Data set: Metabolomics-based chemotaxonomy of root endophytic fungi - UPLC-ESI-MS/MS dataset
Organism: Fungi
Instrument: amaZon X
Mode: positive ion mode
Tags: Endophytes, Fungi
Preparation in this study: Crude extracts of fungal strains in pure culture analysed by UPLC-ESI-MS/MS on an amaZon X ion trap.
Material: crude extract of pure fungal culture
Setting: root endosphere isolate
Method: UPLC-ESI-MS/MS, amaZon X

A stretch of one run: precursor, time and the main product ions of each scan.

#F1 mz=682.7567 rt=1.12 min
(199.7661,4)
(200.2030,3)
(210.1277,100)
(211.1370,9)
(228.0432,44)
(229.1397,2)
(328.1423,2)
(333.0923,2)
(428.2099,2)
(454.8659,3)
(455.2931,24)
(456.3533,2)
(473.2404,3)
(474.0998,4)
(555.2533,26)
(556.2450,16)
(557.1760,2)
(562.8657,3)
(568.3973,2)
(605.9451,3)
(654.2621,5)
(663.7484,2)
(665.2031,3)
(669.1142,2)

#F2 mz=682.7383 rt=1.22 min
(200.1062,7)
(210.0678,100)
(211.1098,12)
(211.2589,2)
(228.1107,35)
(229.0710,2)
(328.1400,8)
(408.6549,4)
(437.1886,4)
(455.2308,27)
(472.9602,2)
(473.2452,2)
(555.2744,31)
(556.2891,16)
(557.3582,2)
(574.4598,3)
(616.8179,2)
(621.0187,3)
(642.2307,2)
(647.4594,2)
(653.7162,2)
(654.4934,4)
(655.4048,4)
(658.8978,2)
(659.3681,2)
(665.8450,3)
(668.4076,4)
(679.5236,3)

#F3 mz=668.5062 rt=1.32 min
(186.2015,6)
(196.0625,18)
(200.0741,13)
(210.1265,100)
(211.0239,14)
(214.1069,14)
(228.0809,45)
(328.3068,5)
(412.9297,5)
(414.1469,5)
(441.2592,20)
(455.2619,13)
(458.8972,5)
(502.0589,6)
(513.1276,5)
(541.2494,24)
(542.2784,16)
(607.8593,4)
(612.8062,5)
(620.6247,5)
(621.0182,6)
(622.7456,6)
(623.9203,5)
(628.9432,5)
(630.2438,5)
(640.0494,5)
(640.3742,10)
(641.2658,4)

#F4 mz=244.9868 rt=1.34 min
(109.0526,5)
(120.0429,92)
(126.0226,5)
(130.9800,6)
(134.8851,16)
(144.1131,6)
(149.0840,7)
(160.9850,12)
(164.1763,10)
(170.9594,6)
(171.9555,16)
(173.0842,17)
(182.9848,7)
(183.1863,12)
(186.1457,44)
(189.1469,12)
(200.8349,5)
(201.0866,9)
(215.1095,26)
(217.0559,100)
(220.8344,11)
(221.2501,5)
(222.7403,6)
(225.0172,17)
(226.0604,9)
(226.8030,7)
(227.0114,6)
(227.9907,7)

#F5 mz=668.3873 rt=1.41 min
(196.0662,20)
(210.1123,100)
(211.0994,17)
(214.0937,16)
(228.1002,42)
(308.9601,7)
(328.2654,7)
(414.1548,14)
(428.9520,11)
(441.1906,18)
(454.0981,7)
(455.2900,7)
(456.2871,9)
(459.2257,8)
(537.3344,12)
(541.1930,28)
(555.2423,19)
(604.2425,7)
(630.8033,6)
(634.0576,6)
(639.9286,7)
(640.1981,13)
(641.1470,7)
(648.2477,8)
(649.1561,11)
(650.5533,13)
(664.9927,6)
(666.3656,7)

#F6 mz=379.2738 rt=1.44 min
(133.1693,25)
(145.0209,27)
(157.0831,55)
(159.1384,100)
(167.0665,33)
(171.0581,59)
(185.1282,27)
(197.0264,28)
(199.0596,44)
(211.0252,20)
(250.9491,25)
(251.1856,32)
(252.1039,48)
(253.0983,91)
(254.1205,33)
(281.1520,33)
(283.2262,30)
(293.1325,51)
(295.2151,51)
(296.1500,23)
(298.1846,22)
(309.2449,53)
(310.1445,32)
(330.0827,21)
(334.1130,53)
(356.2723,20)
(361.2404,45)
(363.2263,24)

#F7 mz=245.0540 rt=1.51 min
(103.0564,7)
(120.0551,91)
(123.0839,11)
(123.9836,10)
(131.0053,13)
(133.1461,5)
(141.1158,10)
(157.0011,9)
(161.1153,8)
(169.1474,5)
(171.1156,8)
(172.0795,4)
(185.0843,8)
(186.2301,86)
(187.1519,5)
(188.9428,16)
(200.0191,13)
(201.2472,22)
(204.8654,7)
(209.1467,5)
(214.8656,24)
(215.2335,29)
(217.0082,100)
(219.9280,10)
(221.9278,6)
(227.0841,5)
(241.2086,8)
(242.8343,4)

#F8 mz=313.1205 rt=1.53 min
(109.0407,41)
(123.0571,34)
(133.0184,50)
(137.1129,56)
(141.0808,16)
(145.1304,57)
(170.9592,24)
(206.8030,20)
(207.0780,20)
(227.1781,17)
(229.0532,19)
(234.9593,20)
(239.0640,22)
(242.9596,20)
(250.0013,16)
(250.9592,22)
(253.0455,34)
(253.7477,28)
(257.1096,100)
(267.2015,28)
(276.2111,23)
(277.1343,36)
(278.9285,30)
(285.0670,26)
(293.0338,69)
(294.8652,17)
(295.1697,45)
(296.1260,52)

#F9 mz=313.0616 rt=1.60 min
(107.0500,36)
(109.1368,29)
(113.0549,31)
(135.0841,34)
(139.1059,26)
(151.0203,44)
(157.1782,23)
(177.0072,21)
(188.8722,19)
(206.9735,19)
(219.1734,23)
(237.2494,36)
(239.3028,34)
(241.1469,44)
(251.1656,60)
(253.0533,31)
(253.9301,19)
(257.2364,58)
(265.1161,40)
(277.1549,22)
(277.3394,20)
(283.8555,36)
(283.9880,21)
(293.0196,48)
(293.2002,33)
(295.2332,100)
(297.1746,46)
(299.8655,28)

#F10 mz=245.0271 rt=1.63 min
(120.0799,100)
(134.9586,5)
(145.1156,11)
(147.1106,11)
(151.0223,5)
(161.0923,11)
(166.8031,5)
(172.1781,12)
(173.0742,15)
(186.2132,31)
(187.0216,10)
(190.1156,5)
(198.0216,13)
(200.9942,26)
(203.8967,11)
(209.0222,10)
(214.9997,6)
(215.2111,32)
(215.8028,5)
(216.8139,16)
(217.1119,65)
(221.9598,6)
(222.9280,12)
(223.9334,7)
(225.0171,30)
(225.9467,13)
(228.1156,17)
(230.8345,13)

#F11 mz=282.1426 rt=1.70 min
(109.0573,7)
(121.0977,11)
(124.9225,8)
(135.0899,10)
(136.9696,6)
(149.0178,7)
(156.0857,7)
(163.1142,21)
(165.1287,9)
(167.0840,5)
(177.0152,8)
(180.0487,59)
(184.0973,12)
(191.1592,13)
(209.0662,7)
(216.9284,6)
(219.1288,8)
(244.1095,7)
(245.1482,12)
(246.1235,6)
(247.2066,100)
(248.0515,8)
(261.8710,6)
(262.1737,8)
(263.1984,56)
(264.1545,10)
(265.2632,42)
(266.1804,17)

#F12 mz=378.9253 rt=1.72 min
(141.9763,17)
(145.0453,20)
(155.0822,16)
(157.1295,54)
(159.0837,100)
(171.0681,49)
(172.0911,16)
(197.1800,16)
(198.0424,16)
(199.0802,30)
(212.0684,26)
(213.1331,18)
(239.1136,29)
(241.1172,18)
(245.1415,19)
(251.1151,43)
(252.1115,34)
(253.1061,74)
(254.0969,20)
(256.1211,24)
(270.0090,15)
(279.0732,26)
(293.1358,30)
(295.1138,54)
(307.2099,18)
(309.2036,82)
(310.1747,16)
(363.3196,22)

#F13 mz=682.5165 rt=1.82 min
(200.0779,5)
(200.9403,4)
(210.1171,100)
(211.1161,5)
(228.1697,17)
(229.1603,4)
(301.8343,3)
(328.1248,5)
(345.9905,3)
(356.0239,4)
(427.1158,4)
(455.1959,9)
(555.2753,22)
(556.2920,10)
(608.1208,4)
(617.7993,4)
(619.9475,4)
(623.6785,4)
(628.4280,3)
(636.7844,7)
(646.0488,3)
(648.0858,3)
(653.8318,4)
(654.2899,4)
(663.1865,3)
(665.5043,3)
(667.5981,7)
(671.4001,3)

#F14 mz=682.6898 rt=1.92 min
(200.1452,3)
(210.1313,100)
(211.1016,9)
(228.1455,23)
(296.0843,3)
(440.0547,3)
(455.2477,17)
(473.1931,3)
(503.9283,4)
(544.2094,3)
(555.2652,26)
(556.1594,3)
(604.2720,3)
(618.7408,5)
(620.0723,3)
(621.0230,3)
(623.4688,3)
(634.8028,2)
(636.7615,3)
(642.0535,3)
(646.2657,2)
(652.5219,3)
(654.4151,7)
(654.9658,3)
(662.7313,3)
(665.1712,4)
(666.0734,4)
(676.8974,3)

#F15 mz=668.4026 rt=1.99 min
(196.1904,21)
(210.1091,100)
(223.0532,7)
(228.1489,29)
(278.1298,10)
(412.8169,7)
(414.1784,7)
(423.7737,10)
(441.3185,14)
(523.9910,7)
(541.1996,31)
(555.1035,7)
(555.3082,15)
(602.5526,8)
(603.6484,9)
(604.7111,10)
(619.2725,6)
(625.0659,7)
(632.4310,7)
(639.5741,17)
(640.2528,7)
(640.4300,8)
(646.7099,6)
(648.9775,14)
(649.4599,7)
(650.1503,7)
(654.1277,9)
(657.1699,8)

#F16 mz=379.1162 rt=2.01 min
(133.0511,22)
(143.0525,45)
(144.9675,23)
(155.9905,26)
(157.0292,67)
(159.0237,97)
(171.0521,93)
(178.1783,22)
(197.0473,22)
(197.8891,24)
(199.0222,54)
(211.1381,68)
(219.1295,22)
(227.1195,20)
(241.1427,20)
(251.1707,66)
(252.2415,38)
(253.1116,79)
(254.2000,21)
(255.0225,25)
(281.1463,32)
(295.2051,39)
(296.1177,21)
(309.1710,33)
(334.1259,100)
(356.4179,22)
(359.2063,32)
(360.9885,45)

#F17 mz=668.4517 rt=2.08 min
(196.0173,27)
(200.1147,10)
(210.1115,100)
(211.0833,27)
(214.0497,21)
(228.0925,63)
(348.9102,12)
(441.2080,40)
(455.1133,10)
(456.1490,10)
(473.0865,14)
(486.3976,10)
(541.2820,71)
(542.2712,23)
(555.1332,20)
(588.5845,11)
(592.8650,9)
(605.9827,16)
(620.9520,27)
(622.5073,15)
(623.7700,17)
(625.9322,9)
(631.4537,14)
(631.8754,12)
(640.3231,41)
(641.3528,10)
(649.9749,10)
(662.7719,12)

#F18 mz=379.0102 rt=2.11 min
(121.0626,18)
(136.0816,15)
(157.0775,39)
(158.1513,14)
(159.0809,69)
(159.9125,15)
(171.1009,100)
(173.1103,12)
(185.0932,23)
(187.1416,16)
(195.1111,20)
(197.0487,25)
(199.0599,34)
(201.1527,16)
(211.1811,14)
(213.1521,13)
(237.1183,20)
(241.0480,16)
(251.0812,36)
(252.1900,22)
(253.1349,75)
(257.1812,14)
(267.1025,13)
(293.1970,18)
(306.0285,13)
(309.2577,52)
(334.0242,20)
(361.1395,12)

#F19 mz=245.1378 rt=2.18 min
(120.0924,100)
(121.0527,4)
(131.0794,10)
(134.9978,27)
(144.0741,17)
(145.9904,9)
(159.0522,4)
(161.1796,21)
(165.1151,4)
(175.0840,10)
(182.9521,8)
(184.1159,6)
(184.9593,7)
(186.1801,43)
(186.9899,5)
(189.0164,7)
(198.9973,6)
(201.0208,16)
(203.7714,4)
(208.9839,3)
(212.7786,4)
(215.0664,35)
(217.0675,87)
(218.0215,6)
(224.9253,12)
(226.0868,7)
(227.0587,16)
(228.0535,5)

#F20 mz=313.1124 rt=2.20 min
(122.0686,35)
(123.0646,32)
(133.0622,31)
(136.9941,20)
(138.1153,14)
(149.0645,22)
(156.1469,23)
(161.0661,21)
(177.2100,17)
(199.0845,20)
(201.0958,29)
(204.9916,14)
(211.9281,30)
(237.1318,100)
(239.1796,30)
(251.0167,22)
(257.0589,30)
(257.2477,27)
(267.1693,46)
(275.9231,20)
(279.0735,19)
(284.9624,33)
(290.2094,23)
(294.1254,62)
(295.1006,75)
(296.0023,30)
(296.9919,45)
(297.1758,20)

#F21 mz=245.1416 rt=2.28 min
(120.0418,100)
(121.1440,7)
(134.9906,3)
(138.0843,8)
(144.0140,15)
(145.0212,3)
(148.9565,3)
(161.1996,4)
(163.1779,7)
(185.1030,7)
(186.1773,20)
(187.0843,3)
(197.1579,5)
(198.0523,3)
(199.1203,13)
(199.9902,10)
(200.9285,3)
(202.0843,2)
(206.7718,3)
(209.1978,8)
(215.1127,14)
(216.1155,7)
(217.0334,54)
(225.1013,7)
(225.9792,9)
(226.8666,4)
(227.1676,4)

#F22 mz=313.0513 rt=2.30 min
(101.1149,14)
(109.1049,100)
(123.1200,24)
(136.8972,18)
(157.0036,19)
(162.1087,15)
(171.1157,19)
(176.9634,16)
(189.0530,33)
(195.0530,17)
(199.0214,17)
(207.1783,14)
(211.1154,25)
(235.1509,23)
(237.1501,19)
(239.0727,52)
(250.9397,17)
(252.9308,38)
(253.9316,33)
(285.1157,13)
(285.9248,22)
(294.1785,13)
(295.2701,26)
(296.2422,15)
(297.0759,26)
(300.8029,14)
(301.3551,27)
(311.0227,16)

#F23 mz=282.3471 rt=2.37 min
(107.0831,17)
(108.9899,13)
(121.1070,11)
(123.0510,9)
(124.9939,7)
(135.0184,10)
(137.0153,11)
(149.1296,16)
(153.1146,12)
(163.0698,10)
(167.1230,11)
(168.0840,12)
(191.0679,14)
(197.0870,5)
(198.1784,6)
(199.0217,6)
(217.0344,6)
(222.1785,5)
(225.0664,5)
(245.1267,12)
(246.3031,7)
(247.1830,100)
(252.9318,9)
(263.1777,46)
(264.0599,17)
(265.2270,67)
(265.7736,6)
(266.2407,11)

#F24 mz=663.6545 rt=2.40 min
(335.1726,5)
(382.2717,6)
(420.0212,8)
(495.1676,22)
(496.2701,14)
(543.9592,6)
(551.2673,93)
(551.8035,7)
(552.2286,42)
(552.5192,8)
(553.1577,5)
(564.7097,5)
(600.7493,10)
(607.3163,100)
(607.8364,6)
(608.3383,14)
(615.9457,10)
(616.9348,10)
(625.7408,7)
(628.2618,6)
(628.9436,8)
(643.8359,7)
(644.4959,7)
(645.0308,9)
(646.0316,7)
(647.8102,5)
(656.4246,6)
(659.4603,6)

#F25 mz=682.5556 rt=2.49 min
(210.1165,100)
(211.0301,14)
(228.1297,48)
(296.1742,10)
(327.9593,6)
(338.1541,7)
(427.0461,8)
(455.0657,9)
(455.2827,12)
(456.3578,6)
(458.1408,12)
(472.9908,6)
(527.2933,5)
(555.2902,28)
(556.2539,9)
(568.8661,7)
(600.2421,7)
(616.4595,5)
(616.9904,6)
(618.0193,6)
(624.8043,6)
(627.8658,7)
(646.8687,8)
(654.2398,11)
(660.6780,5)
(663.7365,6)
(664.0941,6)
(664.8080,8)

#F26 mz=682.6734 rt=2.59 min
(210.1237,100)
(211.0609,9)
(228.1355,35)
(428.1476,7)
(437.7971,5)
(455.2304,12)
(484.3584,5)
(498.9904,5)
(541.8040,7)
(549.3032,7)
(555.3236,17)
(564.8971,5)
(570.3752,5)
(584.1112,5)
(597.9769,4)
(618.3111,5)
(619.9520,7)
(622.7719,5)
(636.9281,5)
(645.1803,6)
(653.9599,8)
(654.2391,5)
(662.7582,9)
(664.3345,5)
(665.1321,5)
(665.8041,5)
(666.0552,6)
(669.2829,8)

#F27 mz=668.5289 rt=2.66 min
(195.8656,10)
(199.8381,12)
(210.0817,100)
(211.1123,24)
(214.0967,13)
(228.1151,46)
(369.2095,9)
(417.0844,14)
(441.2637,28)
(442.3206,12)
(455.1489,31)
(458.9285,11)
(539.9910,10)
(540.9950,14)
(541.2748,23)
(576.9235,19)
(603.7094,11)
(606.2028,13)
(609.7106,21)
(622.7444,9)
(630.7988,12)
(637.2418,12)
(640.2033,18)
(640.4008,18)
(644.3012,14)
(646.2630,9)
(648.6946,21)
(651.0823,14)

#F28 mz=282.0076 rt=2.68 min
(121.1589,17)
(123.0592,10)
(125.0532,13)
(135.0395,24)
(137.1426,7)
(149.0863,15)
(153.0394,18)
(163.1104,16)
(168.0645,13)
(177.0443,8)
(178.1317,7)
(180.0262,46)
(187.8031,8)
(191.1798,11)
(195.0998,10)
(221.0523,7)
(238.1111,9)
(244.1892,7)
(245.2324,14)
(247.2505,100)
(258.7404,7)
(263.1551,46)
(263.7922,7)
(264.2008,11)
(264.7401,8)
(265.2155,100)
(266.2013,15)
(276.1786,7)

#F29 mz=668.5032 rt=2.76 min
(196.0178,23)
(200.1541,15)
(210.1174,100)
(211.0889,12)
(214.0693,27)
(214.2295,10)
(228.1698,28)
(244.9265,9)
(246.1779,8)
(313.3344,7)
(360.1781,7)
(405.2203,7)
(523.3660,8)
(541.2727,21)
(542.2683,19)
(555.4234,12)
(556.2135,10)
(580.9280,7)
(593.3052,10)
(607.4639,8)
(625.6475,8)
(628.3677,11)
(630.7444,8)
(649.3406,7)
(649.9936,12)
(650.9500,10)
(654.2100,9)
(664.3200,8)

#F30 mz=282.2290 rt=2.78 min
(111.0137,13)
(121.0999,14)
(123.1004,7)
(135.1604,19)
(139.0770,9)
(149.0539,15)
(153.0996,13)
(163.1389,12)
(164.0902,8)
(165.0170,10)
(167.1709,7)
(171.0508,12)
(177.1329,13)
(180.0135,37)
(180.9823,9)
(191.1597,21)
(209.0843,11)
(210.1157,8)
(221.0353,8)
(241.7724,12)
(245.0974,18)
(246.0614,7)
(247.1965,96)
(248.1320,12)
(262.0480,18)
(263.1778,69)
(264.2986,7)
(265.1868,100)

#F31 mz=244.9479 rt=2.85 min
(120.0958,100)
(123.1278,15)
(131.0526,5)
(135.0087,13)
(142.8966,5)
(152.1469,6)
(159.1779,5)
(162.8969,11)
(183.1455,10)
(186.1654,33)
(187.1152,2)
(188.0534,7)
(195.2091,3)
(198.2404,9)
(199.9397,3)
(200.9347,11)
(205.9276,3)
(210.1154,10)
(214.9668,25)
(215.8910,8)
(217.0484,60)
(221.9281,7)
(225.0478,4)
(225.1807,3)
(225.8780,14)
(227.0085,4)
(227.2465,6)
(228.8487,10)

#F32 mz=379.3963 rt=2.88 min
(115.0823,22)
(129.0813,35)
(143.0804,19)
(145.0927,50)
(157.0576,46)
(158.9265,19)
(159.1386,29)
(161.0844,20)
(171.0641,65)
(172.1966,21)
(185.1472,19)
(187.1630,20)
(199.0908,29)
(213.1051,22)
(225.1459,19)
(239.1020,23)
(251.1253,19)
(252.0814,38)
(253.1142,100)
(254.1161,29)
(255.1541,40)
(294.1141,19)
(295.0966,81)
(296.1559,22)
(309.2416,52)
(323.1794,36)
(362.0557,36)
(367.2726,20)

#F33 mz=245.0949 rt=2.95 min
(103.0839,6)
(120.0529,100)
(124.1153,5)
(133.1154,5)
(143.0530,7)
(144.1590,32)
(147.1456,8)
(153.0842,4)
(153.9554,19)
(158.9586,8)
(161.1152,10)
(172.1151,5)
(174.8025,8)
(186.0934,67)
(198.9904,12)
(199.1499,4)
(200.1292,9)
(201.0874,7)
(202.9589,6)
(203.2459,4)
(207.0679,8)
(211.9594,6)
(214.8789,29)
(217.0451,44)
(224.9233,10)
(225.1054,6)
(226.9325,10)
(228.9346,8)

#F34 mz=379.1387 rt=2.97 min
(147.1569,15)
(157.0546,36)
(159.0515,77)
(171.1177,100)
(183.0416,18)
(185.0876,59)
(195.0043,25)
(197.1311,59)
(199.1364,23)
(209.1054,14)
(239.0988,25)
(251.0364,33)
(252.1110,53)
(253.1404,100)
(254.1274,41)
(269.1327,20)
(271.2328,14)
(281.1117,20)
(283.2592,14)
(283.9593,16)
(293.2023,30)
(295.1249,26)
(305.8977,15)
(309.2239,48)
(334.0811,40)
(338.9346,16)
(361.1328,26)
(363.1803,15)

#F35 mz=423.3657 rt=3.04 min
(135.1469,64)
(164.1389,50)
(217.0533,37)
(239.1156,34)
(240.1802,68)
(240.9593,36)
(296.9282,45)
(310.0685,77)
(313.7094,48)
(334.1162,48)
(334.8966,45)
(336.0414,39)
(348.7718,33)
(351.9321,35)
(375.8345,44)
(378.0220,34)
(378.8676,38)
(379.0813,53)
(379.9607,54)
(381.0665,100)
(381.9666,34)
(382.1347,51)
(388.1198,32)
(388.6784,41)
(393.7404,34)
(406.9905,38)
(407.3923,95)
(417.0591,51)

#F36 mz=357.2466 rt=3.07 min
(133.0792,100)
(145.0558,57)
(148.8969,20)
(151.1228,24)
(163.0563,16)
(170.8676,25)
(175.0530,17)
(176.9763,30)
(188.9478,58)
(189.2345,20)
(195.0199,40)
(207.0544,22)
(251.0992,23)
(252.9745,14)
(265.2245,27)
(267.1469,18)
(269.1185,28)
(283.0886,18)
(313.0516,45)
(330.0399,17)
(336.0275,28)
(337.0268,16)
(337.3408,26)
(337.9814,26)
(338.1826,24)
(338.3434,15)
(339.2302,52)
(341.1128,15)

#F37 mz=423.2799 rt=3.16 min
(160.1157,36)
(209.0530,30)
(239.1385,24)
(276.1056,37)
(285.9908,25)
(295.0761,44)
(301.1156,24)
(311.2724,32)
(335.0926,36)
(336.1157,28)
(350.2719,25)
(360.9560,32)
(362.9265,26)
(368.2718,43)
(376.3345,27)
(379.1012,29)
(379.9866,34)
(390.0219,29)
(390.8870,42)
(393.8040,41)
(395.0188,34)
(395.7136,49)
(396.3350,25)
(403.7216,28)
(405.2406,100)
(406.0236,28)
(407.0264,48)
(411.3094,31)

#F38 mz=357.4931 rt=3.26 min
(108.9590,8)
(133.0331,100)
(134.0671,15)
(145.0299,44)
(151.1659,35)
(163.0402,13)
(177.0317,31)
(188.9020,13)
(189.0992,35)
(195.0354,29)
(195.9501,10)
(207.0640,39)
(215.0664,48)
(221.1306,11)
(251.0464,36)
(254.3037,11)
(269.0875,19)
(275.0219,27)
(295.1440,20)
(313.1053,32)
(323.0219,11)
(335.7093,11)
(336.2290,21)
(339.2292,45)
(339.8372,16)
(340.1698,16)
(341.2247,12)
(346.9282,10)

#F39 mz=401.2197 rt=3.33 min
(115.1121,12)
(133.0660,100)
(145.0142,64)
(147.0485,47)
(148.0138,14)
(163.0247,12)
(171.0293,18)
(177.0249,39)
(188.9730,29)
(190.0200,31)
(195.0755,17)
(203.1168,13)
(207.0427,39)
(251.0157,47)
(251.1622,15)
(295.1002,35)
(313.1708,59)
(339.1401,16)
(357.2286,83)
(369.0038,12)
(380.0826,12)
(381.0970,22)
(382.2409,19)
(383.1644,41)
(383.7496,14)
(383.9940,17)
(384.2446,20)
(394.4703,17)

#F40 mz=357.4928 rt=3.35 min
(133.0841,100)
(145.0486,73)
(151.0641,19)
(157.1797,14)
(163.0909,23)
(171.0841,17)
(176.9688,17)
(188.9756,42)
(190.0072,15)
(195.1444,29)
(207.0521,64)
(215.0742,22)
(225.0843,13)
(247.1780,13)
(250.8062,15)
(251.0821,72)
(252.0576,18)
(265.1382,28)
(269.0994,47)
(295.0449,11)
(295.8349,12)
(313.1458,35)
(331.3372,20)
(339.1296,51)
(339.3190,20)
(340.2473,14)
(340.9545,13)
(350.2212,16)

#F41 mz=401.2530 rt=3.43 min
(133.0425,100)
(134.0957,13)
(145.0624,60)
(147.0547,29)
(162.9569,19)
(171.1249,9)
(177.0527,48)
(189.0435,52)
(195.1048,45)
(207.0766,39)
(215.0355,23)
(221.0493,7)
(239.0939,32)
(240.0873,9)
(251.0637,51)
(295.1384,44)
(313.1427,74)
(335.8997,10)
(339.1168,12)
(340.9224,10)
(356.8662,18)
(357.1609,71)
(369.0893,12)
(374.2709,8)
(378.0235,10)
(383.1056,15)
(384.0862,10)
(385.0981,16)

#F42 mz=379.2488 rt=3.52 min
(143.0748,28)
(147.0525,20)
(157.0755,100)
(159.0715,88)
(171.1735,26)
(171.9542,25)
(185.0772,20)
(199.0513,45)
(209.0533,19)
(211.0126,21)
(223.2271,27)
(225.1203,27)
(227.1156,18)
(239.1158,26)
(251.1176,37)
(252.1598,23)
(253.1760,38)
(271.2405,27)
(293.1619,34)
(317.3656,19)
(334.0850,37)
(337.1270,28)
(359.0586,19)
(360.1621,24)
(361.0166,22)
(362.0392,36)
(362.1965,19)
(370.3343,23)

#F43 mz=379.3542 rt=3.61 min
(143.0638,20)
(155.0924,24)
(157.1171,29)
(158.1327,21)
(159.1210,100)
(171.0255,50)
(173.0913,24)
(185.0524,33)
(195.0110,29)
(197.0888,30)
(211.0995,24)
(237.0958,24)
(252.2012,40)
(253.1343,93)
(293.2296,63)
(294.1732,19)
(295.1203,48)
(309.2205,25)
(310.2309,42)
(332.1115,20)
(333.9860,41)
(334.8031,21)
(344.0112,27)
(347.0593,21)
(354.2101,19)
(360.0632,25)
(361.2032,43)
(361.8966,52)

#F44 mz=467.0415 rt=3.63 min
(201.9281,23)
(255.1903,39)
(295.1156,21)
(317.2093,34)
(318.0842,29)
(325.2092,23)
(334.1034,94)
(336.1503,21)
(360.9960,24)
(388.9742,22)
(395.2761,24)
(403.9280,28)
(405.0644,21)
(406.0895,23)
(406.8734,24)
(420.0877,21)
(420.8344,32)
(423.1781,100)
(426.1160,25)
(431.0329,25)
(432.0805,77)
(448.0435,48)
(448.3089,36)
(449.0711,70)
(449.3650,69)
(450.2681,27)
(451.0518,23)
(461.4299,22)

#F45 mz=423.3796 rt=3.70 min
(175.1154,16)
(187.0213,15)
(217.1466,11)
(230.1784,14)
(274.0218,12)
(293.1784,10)
(295.0532,14)
(296.0575,12)
(313.1781,16)
(317.1131,16)
(333.3658,17)
(334.9769,25)
(361.0907,14)
(361.8096,11)
(362.1022,16)
(377.0720,11)
(379.0833,100)
(380.2567,29)
(392.1467,22)
(398.1156,13)
(400.0841,13)
(403.4221,17)
(403.7740,17)
(404.1035,18)
(405.2732,14)
(407.1251,24)
(408.9907,10)
(421.6779,14)

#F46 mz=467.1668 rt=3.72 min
(235.0216,32)
(243.2129,35)
(278.9281,40)
(308.9373,27)
(333.9890,29)
(361.1405,30)
(377.9738,24)
(403.0959,40)
(405.1636,26)
(413.1783,34)
(419.9604,27)
(423.1803,99)
(424.1755,70)
(429.7911,21)
(431.1517,23)
(439.3699,18)
(439.9454,20)
(440.4437,26)
(447.0323,36)
(447.8074,35)
(448.1538,60)
(449.1392,100)
(449.9307,18)
(451.3031,19)
(458.0218,42)
(463.0220,28)
(465.1992,23)
(465.6664,25)

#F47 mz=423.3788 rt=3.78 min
(136.9594,16)
(156.9595,16)
(180.0533,47)
(265.0847,20)
(291.9592,35)
(309.0852,28)
(314.3343,16)
(318.1867,21)
(336.8967,20)
(353.0547,34)
(359.9282,25)
(362.9689,21)
(379.0253,100)
(379.2109,34)
(380.1154,15)
(381.2927,66)
(388.1727,54)
(389.3658,28)
(399.3031,19)
(402.1781,26)
(404.1008,34)
(405.0534,26)
(405.2580,43)
(405.4027,15)
(406.8657,27)
(407.0611,20)
(408.2746,56)
(413.4594,30)

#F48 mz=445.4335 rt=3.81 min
(133.0882,99)
(145.0785,62)
(146.0566,7)
(163.0531,18)
(171.0441,20)
(177.0624,73)
(189.0468,60)
(195.0827,38)
(207.0525,43)
(215.0884,40)
(221.0958,19)
(233.0377,8)
(239.0793,47)
(251.1012,50)
(269.1323,9)
(283.1942,20)
(295.1005,52)
(313.1625,11)
(339.1494,51)
(340.1562,7)
(357.1740,100)
(358.0563,12)
(383.0925,16)
(401.1922,81)
(402.1336,11)
(427.0875,14)
(427.3000,12)
(443.3293,7)

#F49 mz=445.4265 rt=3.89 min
(133.0800,100)
(134.1001,17)
(145.0360,64)
(145.9400,15)
(151.0810,16)
(163.0711,18)
(177.0586,65)
(188.9846,64)
(189.1505,18)
(190.0848,14)
(195.1006,34)
(207.0694,39)
(215.0351,45)
(233.0971,17)
(239.1067,70)
(251.0528,72)
(269.0479,18)
(295.0323,43)
(313.1385,19)
(339.1103,49)
(340.1595,14)
(357.1058,84)
(357.3109,17)
(358.2287,15)
(401.2032,97)
(402.1073,19)
(427.1255,33)
(427.2960,12)

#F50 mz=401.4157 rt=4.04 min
(133.0782,100)
(145.0616,42)
(154.0843,12)
(163.0185,40)
(167.0148,14)
(177.0662,29)
(189.0924,59)
(195.1481,34)
(207.0222,31)
(215.0555,20)
(220.8197,18)
(251.1213,64)
(284.0849,12)
(294.8672,15)
(295.2104,20)
(308.0637,13)
(310.0974,13)
(313.0352,32)
(323.0735,13)
(338.9352,17)
(343.1487,17)
(357.1084,65)
(369.1432,28)
(373.1680,12)
(378.6982,13)
(382.0769,29)
(383.1509,68)
(392.3352,17)

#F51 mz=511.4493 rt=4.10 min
(185.1769,4)
(198.8659,18)
(228.9970,18)
(229.1521,6)
(257.1466,6)
(273.0844,8)
(291.0852,11)
(301.9577,4)
(316.9603,12)
(317.2742,20)
(327.2405,13)
(334.9310,29)
(360.9808,4)
(377.1833,4)
(379.1652,13)
(421.0521,7)
(423.2016,55)
(448.0533,4)
(449.0534,17)
(449.2904,4)
(450.1488,7)
(451.2099,4)
(467.1928,100)
(468.0835,23)
(469.0847,5)
(483.8044,7)
(491.1786,5)
(493.1734,19)
